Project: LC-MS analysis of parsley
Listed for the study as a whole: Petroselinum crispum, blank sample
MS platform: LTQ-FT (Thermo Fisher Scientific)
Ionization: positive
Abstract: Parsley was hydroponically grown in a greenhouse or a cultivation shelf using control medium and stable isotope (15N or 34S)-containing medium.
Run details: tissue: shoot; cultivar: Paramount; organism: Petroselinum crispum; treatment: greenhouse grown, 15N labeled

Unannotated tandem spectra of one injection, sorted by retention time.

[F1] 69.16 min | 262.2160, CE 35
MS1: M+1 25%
TOP [>50%]: 203.101

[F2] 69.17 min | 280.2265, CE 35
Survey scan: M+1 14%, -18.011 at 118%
TOP [>50%]: 203.088 262.140 | HIGH [15-50%]: 265.097 | MID [4-15%]: 128.050 165.085 193.232 206.100 221.845 236.099 248.801 264.052

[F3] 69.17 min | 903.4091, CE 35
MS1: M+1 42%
TOP [>50%]: 742.294 | HIGH [15-50%]: 741.397 | MID [4-15%]: 620.231 651.712 652.447 724.400

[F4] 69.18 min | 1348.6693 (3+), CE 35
TOP [>50%]: 1433.490 1490.300 1633.726 | HIGH [15-50%]: 747.175 1043.438 1138.460 1140.597 1383.190 1384.376 1584.110 1762.768 | MID [4-15%]: 583.331 733.647 1045.137 1091.644 1092.250 1175.526 1177.404 1257.723 1276.002 1277.413 1490.935

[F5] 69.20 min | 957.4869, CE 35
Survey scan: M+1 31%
TOP [>50%]: 795.350 | MID [4-15%]: 673.380 705.372 777.373 903.448

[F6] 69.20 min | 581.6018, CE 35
TOP [>50%]: 563.173 | HIGH [15-50%]: 287.187 333.231 337.064 411.777 417.301 418.297 419.302 433.378 463.253 476.023 499.549 500.386 507.538 519.783 521.218 523.442 535.238 537.206 545.233 563.945 564.705

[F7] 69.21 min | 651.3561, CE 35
TOP [>50%]: 271.036 519.064 | MID [4-15%]: 433.113 565.131

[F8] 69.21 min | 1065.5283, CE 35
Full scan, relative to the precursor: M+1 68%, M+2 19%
TOP [>50%]: 1029.190 1047.301 | MID [4-15%]: 557.283 867.417 917.176 960.980

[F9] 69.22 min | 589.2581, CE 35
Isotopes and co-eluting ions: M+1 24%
TOP [>50%]: 299.105 301.189 465.261 | HIGH [15-50%]: 273.256 466.208 571.351 | MID [4-15%]: 211.144 214.129 239.026 271.090 287.287 288.351 289.070 302.209 407.425 422.446 451.705 467.244 542.819 544.171 545.382 570.388

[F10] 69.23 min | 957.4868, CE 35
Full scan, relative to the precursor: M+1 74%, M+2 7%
TOP [>50%]: 795.297 | MID [4-15%]: 673.384 705.423 777.433 921.522

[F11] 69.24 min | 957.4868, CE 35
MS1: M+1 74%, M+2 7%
TOP [>50%]: 796.487 | HIGH [15-50%]: 706.387 795.568 | MID [4-15%]: 674.401 777.806 778.503 904.555 922.448

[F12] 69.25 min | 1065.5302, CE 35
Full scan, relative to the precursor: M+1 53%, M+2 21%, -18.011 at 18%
TOP [>50%]: 1029.299 1047.293 | MID [4-15%]: 867.229 1021.462

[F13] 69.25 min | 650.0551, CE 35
TOP [>50%]: 631.688 | HIGH [15-50%]: 270.980 319.063 430.961 437.331 475.399 492.333 498.936 521.586 574.439 586.072 587.407 600.219 604.178 609.059 614.483 630.990 632.824 | MID [4-15%]: 473.725 488.672 576.461 603.168

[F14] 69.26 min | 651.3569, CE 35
TOP [>50%]: 271.048 519.118 | MID [4-15%]: 433.141 565.033

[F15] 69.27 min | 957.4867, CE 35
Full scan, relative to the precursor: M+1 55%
TOP [>50%]: 796.366 | HIGH [15-50%]: 795.485 | MID [4-15%]: 674.464 706.477 778.377 904.366 922.448

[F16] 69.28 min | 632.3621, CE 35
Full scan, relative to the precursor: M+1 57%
TOP [>50%]: 435.343 579.365 | MID [4-15%]: 311.276 417.306 543.469 597.027

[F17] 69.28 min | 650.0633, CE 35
TOP [>50%]: 271.157 632.192 | HIGH [15-50%]: 272.302 379.184 404.085 441.266 445.970 453.509 472.695 519.569 535.408 560.914 620.461 631.320 | MID [4-15%]: 353.243 385.230 393.130 459.157 506.494 545.377 568.064 596.138

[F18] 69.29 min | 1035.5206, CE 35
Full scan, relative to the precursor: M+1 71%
TOP [>50%]: 1018.253 | HIGH [15-50%]: 874.160 | MID [4-15%]: 776.921 856.586 888.384 1000.041

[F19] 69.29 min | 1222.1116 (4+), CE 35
TOP [>50%]: 978.013 989.975 1090.015 1485.453 | HIGH [15-50%]: 766.194 778.425 878.199 1090.955 1274.766 1442.455 1491.456 | MID [4-15%]: 560.236 615.490 813.089 875.900 891.026 960.747 1070.175 1204.483 1420.542 1617.958 1891.022

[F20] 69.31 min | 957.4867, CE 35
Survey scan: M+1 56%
TOP [>50%]: 797.375 | HIGH [15-50%]: 796.614 | MID [4-15%]: 675.484 706.578 707.440 779.493 795.344 821.245 905.517 923.397

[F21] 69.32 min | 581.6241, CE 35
TOP [>50%]: 563.249 | HIGH [15-50%]: 287.155 353.214 365.236 379.221 416.874 449.237 478.405 493.418 500.839 519.493 521.344 535.217 537.206 549.234 571.905 | MID [4-15%]: 237.181 375.299 382.763 409.243 523.187 564.064

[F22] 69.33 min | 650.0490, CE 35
TOP [>50%]: 270.974 575.379 631.562 | HIGH [15-50%]: 203.024 251.235 344.879 369.326 410.453 419.837 476.653 479.312 517.534 519.281 589.579 591.457 593.491 609.005 617.432 621.207 632.576 635.520 641.353

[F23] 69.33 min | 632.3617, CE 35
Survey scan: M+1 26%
TOP [>50%]: 435.354 579.222 | MID [4-15%]: 417.156 596.941 614.205

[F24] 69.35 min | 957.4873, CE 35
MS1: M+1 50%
TOP [>50%]: 797.392 | HIGH [15-50%]: 796.565 | MID [4-15%]: 675.427 707.545 779.558 795.334 905.377 923.345

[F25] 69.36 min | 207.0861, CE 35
TOP [>50%]: 151.087 189.049 | HIGH [15-50%]: 132.936 145.007 146.900 | MID [4-15%]: 89.003 110.996 128.908 148.924 161.118 176.098 176.931 179.014

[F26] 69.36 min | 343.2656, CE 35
TOP [>50%]: 325.226

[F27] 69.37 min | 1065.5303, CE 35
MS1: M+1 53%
TOP [>50%]: 1048.417 | HIGH [15-50%]: 1030.475 1047.802 | MID [4-15%]: 400.457 868.576 990.407 1029.762

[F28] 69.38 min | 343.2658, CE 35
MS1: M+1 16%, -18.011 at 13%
TOP [>50%]: 325.221

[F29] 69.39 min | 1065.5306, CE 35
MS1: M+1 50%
TOP [>50%]: 1030.349 1048.238 | MID [4-15%]: 868.439

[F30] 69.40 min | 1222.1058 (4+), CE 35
TOP [>50%]: 1090.041 | HIGH [15-50%]: 878.053 990.002 1269.023 | MID [4-15%]: 454.001 755.688 777.929 858.550 878.989 890.007 977.936 1059.012 1063.634 1090.921 1116.616 1175.814 1189.641 1341.948 1359.634 1491.223

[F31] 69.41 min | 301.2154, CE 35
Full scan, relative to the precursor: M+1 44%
TOP [>50%]: 175.090 | HIGH [15-50%]: 151.077 283.174 286.075 | MID [4-15%]: 133.148 173.149 255.159 265.110 269.265 287.141

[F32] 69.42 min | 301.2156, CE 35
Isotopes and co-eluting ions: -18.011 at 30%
TOP [>50%]: 175.067 | HIGH [15-50%]: 151.145 283.135 286.068 | MID [4-15%]: 123.082 133.053 173.136 265.277 287.106

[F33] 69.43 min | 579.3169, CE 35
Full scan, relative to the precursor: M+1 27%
TOP [>50%]: 367.221 543.335 561.246 | HIGH [15-50%]: 239.094 267.211 285.226 321.121 339.233 377.277 395.260 435.345 505.334 519.165 533.125 | MID [4-15%]: 269.044 303.267 325.156 326.955 331.071 349.181 411.203 525.367

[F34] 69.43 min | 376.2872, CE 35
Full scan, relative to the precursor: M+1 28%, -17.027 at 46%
TOP [>50%]: 358.072 359.230 | HIGH [15-50%]: 233.083 317.340 327.014 341.392 349.205 | MID [4-15%]: 211.246 239.037 244.229 245.129 251.171 252.221 255.096 270.317 272.920 335.398 340.375 345.076 346.329 348.424 360.332

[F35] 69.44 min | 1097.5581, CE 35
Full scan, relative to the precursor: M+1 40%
TOP [>50%]: 773.405 935.329 | MID [4-15%]: 755.422 899.461 917.379

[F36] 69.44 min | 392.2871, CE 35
TOP [>50%]: 148.990 149.967 | HIGH [15-50%]: 167.042 168.031 278.849 279.969 350.431 374.378 | MID [4-15%]: 110.967 112.944 139.009 154.095 208.115 210.261 274.872 295.288 298.870 329.353 333.351 356.235 361.231 375.098

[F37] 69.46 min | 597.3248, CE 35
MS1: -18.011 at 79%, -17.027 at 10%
TOP [>50%]: 553.168 579.258 | HIGH [15-50%]: 433.064 439.356 483.164 561.237 | MID [4-15%]: 279.252 290.738 309.357 358.737 413.168 425.259 451.281 463.512 465.188 481.175 511.198 523.321 535.598 539.507 551.190 580.083

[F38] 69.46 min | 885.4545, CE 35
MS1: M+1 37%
TOP [>50%]: 723.322 | HIGH [15-50%]: 633.357 | MID [4-15%]: 705.458 795.343 831.364

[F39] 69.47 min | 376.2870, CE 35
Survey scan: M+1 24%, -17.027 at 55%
TOP [>50%]: 358.309 359.165 | HIGH [15-50%]: 113.080 152.920 165.016 172.028 204.195 256.053 283.273 290.306 295.350 327.316 330.215 340.687 341.346 353.110 362.146 | MID [4-15%]: 230.911 266.910 291.706 316.385 367.195

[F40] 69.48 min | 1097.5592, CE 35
TOP [>50%]: 773.403 935.352 | MID [4-15%]: 881.532 899.329 1061.376

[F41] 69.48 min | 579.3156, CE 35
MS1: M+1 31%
TOP [>50%]: 561.396 | HIGH [15-50%]: 195.114 241.169 267.226 269.212 275.183 285.185 311.218 312.928 321.322 339.251 349.187 367.297 377.264 395.201 435.257 451.173 505.320 543.171 | MID [4-15%]: 519.280 520.896 525.426

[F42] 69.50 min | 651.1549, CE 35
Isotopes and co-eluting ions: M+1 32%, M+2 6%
TOP [>50%]: 271.028 519.122 | MID [4-15%]: 433.089 565.092

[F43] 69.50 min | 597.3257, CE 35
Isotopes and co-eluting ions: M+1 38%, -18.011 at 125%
TOP [>50%]: 433.119 579.258 | HIGH [15-50%]: 227.264 389.221 397.203 411.171 423.378 435.516 509.471 516.228 553.165 561.481 | MID [4-15%]: 283.149 351.395 369.288 398.963 413.033 425.104 467.383 485.283 525.333 575.242

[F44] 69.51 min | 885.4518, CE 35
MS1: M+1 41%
TOP [>50%]: 723.354 | HIGH [15-50%]: 633.403 | MID [4-15%]: 601.332 705.379

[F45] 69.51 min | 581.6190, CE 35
TOP [>50%]: 563.240 | HIGH [15-50%]: 287.159 299.304 385.373 413.069 417.099 449.296 455.095 493.449 500.424 507.183 521.278 525.272 535.394 536.104 545.157 549.423 564.305 | MID [4-15%]: 381.322 467.391 523.237 537.509

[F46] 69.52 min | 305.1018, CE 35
TOP [>50%]: 203.020

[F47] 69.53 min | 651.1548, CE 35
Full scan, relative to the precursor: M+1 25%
TOP [>50%]: 271.034 519.086 | MID [4-15%]: 565.063

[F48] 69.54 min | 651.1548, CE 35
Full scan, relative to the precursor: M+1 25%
TOP [>50%]: 271.041 272.200 520.072 | HIGH [15-50%]: 519.108 | MID [4-15%]: 476.023 566.261

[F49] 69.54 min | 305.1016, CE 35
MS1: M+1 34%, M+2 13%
TOP [>50%]: 203.007

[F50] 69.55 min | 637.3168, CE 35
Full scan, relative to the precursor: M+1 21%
TOP [>50%]: 425.247 453.260 | MID [4-15%]: 301.163 426.198

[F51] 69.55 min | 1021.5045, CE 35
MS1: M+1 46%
TOP [>50%]: 311.145 859.210 1003.207 | HIGH [15-50%]: 711.498 729.245 823.447 841.401 891.375 945.521 | MID [4-15%]: 463.413 531.378 574.644 589.322 667.410 710.331 783.206 787.234 870.084 873.163 890.054 935.472 983.424

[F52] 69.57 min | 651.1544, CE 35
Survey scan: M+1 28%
TOP [>50%]: 271.061 272.135 520.184 | HIGH [15-50%]: 519.128 | MID [4-15%]: 476.240 566.077 633.471

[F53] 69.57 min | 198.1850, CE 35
TOP [>50%]: 83.015 94.943 96.992 107.099 121.042 | HIGH [15-50%]: 68.956 71.897 81.019 86.006 93.003 100.015 108.950 111.017 114.046 125.101 128.093 135.070 180.158 | MID [4-15%]: 66.931 70.965 85.004 156.079

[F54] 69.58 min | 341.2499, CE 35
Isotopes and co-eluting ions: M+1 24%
TOP [>50%]: 323.193 | MID [4-15%]: 283.153 305.306

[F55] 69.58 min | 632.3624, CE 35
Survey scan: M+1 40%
TOP [>50%]: 436.310 580.296 | HIGH [15-50%]: 418.311 601.250 615.285 | MID [4-15%]: 432.888 435.312 471.186 562.385 587.298 589.270 593.628 605.248

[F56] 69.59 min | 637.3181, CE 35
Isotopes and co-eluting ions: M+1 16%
TOP [>50%]: 425.234 453.206

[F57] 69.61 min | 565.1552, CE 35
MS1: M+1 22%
TOP [>50%]: 271.080 | HIGH [15-50%]: 433.083 | MID [4-15%]: 546.604 547.308

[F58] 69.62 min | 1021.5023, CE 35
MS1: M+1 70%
TOP [>50%]: 859.260 | HIGH [15-50%]: 311.003 841.346 891.442 1003.456 | MID [4-15%]: 606.326 667.520 693.511 711.465 729.011 729.628 751.149 778.072 783.331 790.163 823.521 873.264 889.849 945.267 971.901

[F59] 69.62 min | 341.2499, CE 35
TOP [>50%]: 323.201 | MID [4-15%]: 247.282 283.137

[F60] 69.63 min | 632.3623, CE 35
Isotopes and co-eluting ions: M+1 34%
TOP [>50%]: 436.370 580.419 | HIGH [15-50%]: 418.392 435.194 601.327 | MID [4-15%]: 255.892 417.336 460.550 566.383 579.784 597.933 615.091
